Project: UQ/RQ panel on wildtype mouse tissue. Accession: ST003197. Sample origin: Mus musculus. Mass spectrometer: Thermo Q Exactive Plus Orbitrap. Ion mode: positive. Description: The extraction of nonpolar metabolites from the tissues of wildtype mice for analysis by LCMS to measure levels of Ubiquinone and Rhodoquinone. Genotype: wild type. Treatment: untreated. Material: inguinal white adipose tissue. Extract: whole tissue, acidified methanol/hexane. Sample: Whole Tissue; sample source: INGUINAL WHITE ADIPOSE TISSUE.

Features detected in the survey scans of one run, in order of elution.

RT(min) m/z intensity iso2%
4.20 606.5 3.5e4 -
4.20 781.6 2.3e4 -
4.20 607.0 2.2e4 -
4.20 704.5 2.2e4 -
4.20 826.6 1.9e4 -
4.20 608.5 1.9e4 -
4.20 833.6 1.8e4 -
4.20 886.7 1.4e4 -
4.20 798.6 1.3e4 -
4.20 868.1 1.1e4 -
4.21 614.6 4.5e4 -
4.21 700.6 4.5e4 -
4.21 649.0 4.1e4 -
4.21 880.6 3.2e4 -
4.21 686.4 2.7e4 -
4.21 654.5 2.7e4 -
4.21 787.6 2.4e4 -
4.21 796.6 2.4e4 -
4.21 757.6 2.2e4 -
4.21 898.8 2.2e4 -
4.21 715.6 2.2e4 -
4.21 756.6 2.0e4 -
4.21 870.7 1.9e4 -
4.21 871.7 1.8e4 -
4.21 956.7 1.8e4 -
4.21 930.6 1.4e4 -
4.21 825.6 1.4e4 -
4.22 693.5 3.5e4 -
4.22 773.4 3.2e4 -
4.22 649.5 3.2e4 -
4.22 611.3 2.1e4 -
4.22 643.4 1.6e4 -
4.22 812.6 1.5e4 -
4.22 897.2 1.0e4 -
4.22 621.0 8.8e3 -
4.23 765.1 4.2e4 -
4.23 657.5 3.9e4 -
4.23 840.7 2.8e4 -
4.23 743.6 2.2e4 -
4.23 645.5 2.1e4 -
4.23 852.1 2.0e4 -
4.23 862.6 1.6e4 -
4.23 844.6 1.4e4 -
4.23 900.8 1.1e4 -
4.23 955.5 1.1e4 -
4.24 794.1 4.1e4 -
4.24 631.5 3.7e4 -
4.24 640.5 3.1e4 -
4.24 692.5 2.3e4 -
4.24 738.6 1.9e4 -
4.24 750.5 1.7e4 -
4.24 676.5 1.7e4 -
4.24 636.5 1.5e4 -
4.24 721.5 1.4e4 -
4.24 879.7 1.2e4 -
4.25 822.6 4.2e4 -
4.25 794.6 3.5e4 -
4.25 687.5 2.4e4 -
4.25 820.6 1.9e4 -
4.25 834.6 1.7e4 -
4.25 708.0 1.3e4 -
4.26 879.3 3.5e4 -
4.26 600.5 3.3e4 -
4.26 684.6 3.2e4 -
4.26 765.6 3.1e4 -
4.26 851.6 2.9e4 -
4.26 652.6 2.8e4 -
4.26 728.6 2.7e4 -
4.26 726.6 1.9e4 -
4.26 654.5 1.6e4 -
4.26 754.6 1.5e4 -
4.26 711.6 1.2e4 -
4.26 967.7 9.4e3 -
4.27 732.5 3.3e4 -
4.27 881.3 3.0e4 -
4.27 823.1 2.9e4 -
4.27 663.0 2.4e4 -
4.27 797.6 2.2e4 -
4.28 692.0 2.9e4 -
4.28 617.5 2.0e4 -
4.28 983.6 1.9e4 -
4.28 611.6 1.2e4 -
4.29 624.5 3.1e4 -
4.29 682.5 2.9e4 -
4.29 812.6 1.9e4 -
4.29 883.3 1.1e4 -
4.30 618.5 1.6e4 -
4.30 608.5 1.3e4 -
4.30 651.5 1.3e4 -
4.30 910.2 8.9e3 -
4.31 642.4 3.9e4 -
4.31 629.5 3.8e4 -
4.31 710.5 2.2e4 -
4.31 710.6 1.8e4 -
4.31 741.6 1.7e4 -
4.31 888.7 1.3e4 -
4.31 792.7 1.2e4 -
4.32 638.6 3.1e4 -
4.32 643.5 2.8e4 -
4.32 853.6 1.5e4 -
4.32 664.0 1.3e4 -
4.33 650.5 2.8e4 -
4.33 744.6 2.5e4 -
4.33 841.7 2.4e4 -
4.33 654.6 2.1e4 -
4.33 842.7 2.1e4 -
4.33 712.5 1.9e4 -
4.33 738.6 1.8e4 -
4.33 854.6 1.6e4 -
4.33 693.0 1.5e4 -
4.33 668.6 1.3e4 -
4.33 611.6 1.2e4 -
4.34 695.4 3.1e4 -
4.34 694.6 3.1e4 -
4.36 644.5 4.0e4 -
4.36 733.6 2.3e4 -
4.36 613.6 2.3e4 -
4.36 843.6 2.0e4 -
4.37 652.6 4.0e4 -
4.37 817.6 2.1e4 -
4.38 743.6 2.5e4 -
4.38 849.6 1.3e4 -
4.38 612.2 1.0e4 -
4.39 865.2 3.9e4 -
4.39 684.5 3.2e4 -
4.39 738.6 2.2e4 -
4.39 636.6 1.9e4 -
4.39 792.7 1.8e4 -
4.39 739.6 1.7e4 -
4.39 682.6 1.5e4 -
4.39 621.5 1.2e4 -
4.40 666.6 2.6e4 -
4.40 639.5 2.4e4 -
4.40 699.0 8.9e3 -
4.41 656.5 4.0e4 -
4.41 677.5 3.8e4 -
4.42 796.6 4.2e4 -
4.42 810.7 3.0e4 -
4.42 894.2 2.9e4 -
4.42 766.7 2.8e4 -
4.42 687.5 2.7e4 -
4.42 627.5 2.7e4 -
4.42 622.5 2.3e4 -
4.42 605.5 1.9e4 -
4.42 764.6 1.9e4 -
4.42 665.6 1.8e4 -
4.42 737.6 1.6e4 -
4.42 779.6 1.5e4 -
4.42 834.7 1.4e4 -
4.42 734.6 1.3e4 -
4.43 653.5 3.1e4 -
4.43 757.6 3.1e4 -
4.43 823.7 2.7e4 -
4.43 754.6 2.5e4 -
4.43 825.6 2.2e4 -
4.43 637.5 2.1e4 -
4.43 923.2 1.9e4 -
4.43 683.4 1.1e4 -
4.44 687.5 3.1e4 -
4.44 852.7 3.0e4 -
4.44 730.4 2.0e4 -
4.44 726.5 2.0e4 -
4.45 638.5 3.6e4 -
4.45 632.6 1.8e4 -
4.47 696.6 4.5e4 -
4.47 718.6 3.2e4 -
4.47 640.5 1.2e4 -
4.47 655.0 8.7e3 -
4.48 764.7 2.3e4 -
4.48 837.7 9.7e3 -
4.49 642.5 4.5e4 -
4.49 758.6 4.2e4 -
4.49 678.6 3.5e4 -
4.49 736.7 3.3e4 -
4.49 636.5 3.2e4 -
4.49 743.6 2.9e4 -
4.49 860.6 2.3e4 -
4.49 812.6 2.2e4 -
4.49 871.2 1.9e4 -
4.49 692.6 1.7e4 -
4.49 704.6 1.5e4 -
4.50 672.5 3.8e4 -
4.50 620.0 3.6e4 -
4.50 708.6 2.7e4 -
4.50 639.4 2.6e4 -
4.50 607.0 2.5e4 -
4.50 681.6 2.5e4 -
4.51 623.5 4.2e4 -
4.51 645.5 4.1e4 -
4.51 667.5 3.8e4 -
4.51 633.0 3.6e4 -
4.51 633.5 3.5e4 -
4.51 858.7 3.4e4 -
4.51 721.6 3.1e4 -
4.51 648.6 2.4e4 -
4.51 645.0 2.3e4 -
4.52 600.5 4.8e4 -
4.52 646.0 4.2e4 -
4.52 646.5 3.6e4 -
4.52 658.0 3.2e4 -
4.52 671.0 1.4e4 -
4.53 984.7 4.8e4 -
4.53 849.7 4.7e4 -
4.53 850.7 4.2e4 -
4.53 728.6 4.2e4 -
4.53 623.5 4.1e4 -
4.53 643.5 3.9e4 -
4.53 782.6 3.9e4 -
4.53 762.6 3.9e4 -
4.53 711.6 3.3e4 -
4.53 749.5 3.2e4 -
4.53 673.6 2.1e4 -
4.53 606.5 1.9e4 -
4.53 607.6 1.8e4 -
4.54 783.6 4.8e4 -
4.54 624.4 4.8e4 -
4.54 980.8 4.8e4 -
4.54 800.6 4.7e4 -
4.54 620.5 4.6e4 -
4.54 851.6 4.6e4 -
4.54 844.7 4.5e4 -
4.54 990.7 4.4e4 -
4.54 756.6 4.3e4 -
4.54 712.6 4.2e4 -
4.54 766.6 4.1e4 -
4.54 789.6 4.0e4 -
4.54 838.7 3.9e4 -
4.54 818.6 3.8e4 -
4.54 740.6 3.8e4 -
4.54 710.6 3.7e4 -
4.54 697.5 3.6e4 -
4.54 748.6 3.5e4 -
4.54 616.6 3.5e4 -
4.54 790.6 3.4e4 -
4.54 994.8 3.4e4 -
4.54 996.8 3.3e4 -
4.54 741.6 3.1e4 -
4.54 628.5 3.1e4 -
4.54 750.5 3.0e4 -
4.54 751.5 3.0e4 -
4.54 727.6 3.0e4 -
4.54 662.6 2.9e4 -
4.54 622.6 2.4e4 -
4.54 682.6 2.3e4 -
4.54 795.7 2.3e4 -
4.54 998.8 2.2e4 -
4.54 890.8 2.2e4 -
4.54 793.7 2.0e4 -
4.54 739.7 1.7e4 -
4.54 980.3 1.5e4 -
4.54 821.7 1.5e4 -
4.55 796.7 4.4e4 -
4.55 723.5 3.7e4 -
4.55 754.6 3.4e4 -
4.55 690.6 3.1e4 -
4.55 689.6 3.0e4 -
4.55 605.6 2.4e4 -
4.56 777.7 1.5e4 -
4.56 835.7 1.4e4 -
4.56 709.6 1.1e4 -
4.56 679.6 1.1e4 -
4.57 614.6 4.6e4 -
4.57 764.7 4.0e4 -
4.57 706.6 4.0e4 -
4.57 622.6 1.4e4 -
4.58 727.5 4.8e4 -
4.59 732.6 2.0e4 -
4.59 698.8 9.0e3 -
4.60 811.6 4.8e4 -
4.60 662.6 4.4e4 -
4.60 791.6 4.3e4 -
4.60 619.5 4.0e4 -
4.60 640.6 1.1e4 -
4.61 609.0 3.0e4 -
4.61 670.6 2.7e4 -
4.61 699.6 1.5e4 -
4.62 918.2 4.7e4 -
4.62 644.6 4.3e4 -
4.62 626.6 4.0e4 -
4.62 675.5 3.6e4 -
4.62 997.7 2.3e4 -
4.62 643.0 2.1e4 -
4.62 671.6 2.0e4 -
4.62 642.0 2.0e4 -
4.62 905.2 2.0e4 -
4.62 630.0 8.9e3 -
4.63 993.7 3.1e4 -
4.63 715.6 3.1e4 -
4.63 656.0 2.8e4 -
4.63 660.6 2.5e4 -
4.63 982.3 1.6e4 -
4.63 668.0 1.4e4 -
4.63 690.6 1.3e4 -
4.63 684.6 1.3e4 -
4.64 825.6 3.9e4 -
4.64 820.7 3.9e4 -
4.64 957.3 3.3e4 -
4.64 768.6 3.1e4 -
4.64 742.6 2.8e4 -
4.64 688.6 2.7e4 -
4.64 747.6 2.7e4 -
4.64 824.7 2.6e4 -
4.64 655.0 2.5e4 -
4.64 746.7 2.1e4 -
4.64 624.6 1.9e4 -
4.64 666.7 1.4e4 -
4.65 650.5 4.3e4 -
4.65 757.6 4.3e4 -
4.65 645.5 3.3e4 -
4.65 795.6 3.1e4 -
4.65 695.6 2.6e4 -
4.66 614.6 4.5e4 -
4.66 659.5 3.9e4 -
4.66 663.1 3.7e4 -
4.66 769.6 2.9e4 -
4.66 692.6 2.2e4 -
4.66 632.6 2.0e4 -
4.66 645.6 1.8e4 -
4.67 717.4 4.4e4 -
4.67 651.5 3.6e4 -
4.67 773.4 2.3e4 -
4.67 779.6 1.6e4 -
4.67 630.8 1.5e4 -
4.67 682.8 1.0e4 -
4.68 676.6 3.5e4 -
4.68 796.6 2.5e4 -
4.68 714.7 9.2e3 -
4.69 692.4 4.0e4 -
4.69 754.0 3.6e4 -
4.69 691.7 3.6e4 -
4.69 753.0 3.2e4 -
4.69 767.4 3.2e4 -
4.69 756.4 2.0e4 -
4.69 824.4 1.7e4 -
4.69 855.3 1.4e4 -
4.70 721.5 3.5e4 -
4.70 765.4 3.2e4 -
4.70 662.4 2.3e4 -
4.70 850.4 1.4e4 -
4.71 819.6 4.2e4 -
4.72 633.6 2.9e4 -
4.73 781.6 3.8e4 -
4.73 805.7 2.5e4 -
4.73 757.6 2.5e4 -
4.73 760.2 2.1e4 -
4.73 648.9 9.1e3 -
4.74 643.5 4.4e4 -
4.74 605.5 4.0e4 -
4.74 812.6 3.8e4 -
4.74 808.7 3.6e4 -
4.74 658.6 3.4e4 -
4.74 624.6 2.7e4 -
4.74 611.5 2.3e4 -
4.74 652.5 2.1e4 -
4.74 611.0 2.1e4 -
4.74 668.6 1.2e4 -
4.74 638.5 1.0e4 -
4.75 761.6 4.5e4 -
4.75 724.6 3.3e4 -
4.75 742.6 2.2e4 -
4.77 650.0 4.0e4 -
4.77 734.5 3.9e4 -
4.77 650.5 3.5e4 -
4.77 989.7 3.5e4 -
4.77 631.6 2.9e4 -
4.77 947.3 2.8e4 -
4.77 759.6 2.7e4 -
4.77 774.6 2.3e4 -
4.77 716.7 2.0e4 -
4.77 640.6 1.4e4 -
4.78 946.8 4.8e4 -
4.78 624.0 4.2e4 -
4.78 638.6 4.1e4 -
4.78 703.5 4.1e4 -
4.78 757.6 4.0e4 -
4.78 818.7 3.5e4 -
4.78 624.5 3.5e4 -
4.78 980.3 3.4e4 -
4.78 934.3 3.4e4 -
4.78 658.0 3.3e4 -
4.78 609.6 2.5e4 -
4.78 670.0 2.5e4 -
4.78 807.6 2.5e4 -
4.78 692.7 2.3e4 -
4.78 669.6 1.9e4 -
4.78 666.6 1.8e4 -
4.78 645.0 1.7e4 -
4.79 845.6 4.7e4 -
4.79 720.6 4.0e4 -
4.79 981.3 3.5e4 -
4.79 633.5 3.5e4 -
4.79 690.5 3.5e4 -
4.79 611.6 3.3e4 -
4.79 661.5 3.1e4 -
4.79 623.5 2.7e4 -
4.79 619.5 2.7e4 -
4.79 776.6 2.6e4 -
4.79 967.3 2.5e4 -
4.79 657.0 2.4e4 -
4.79 747.5 2.4e4 -
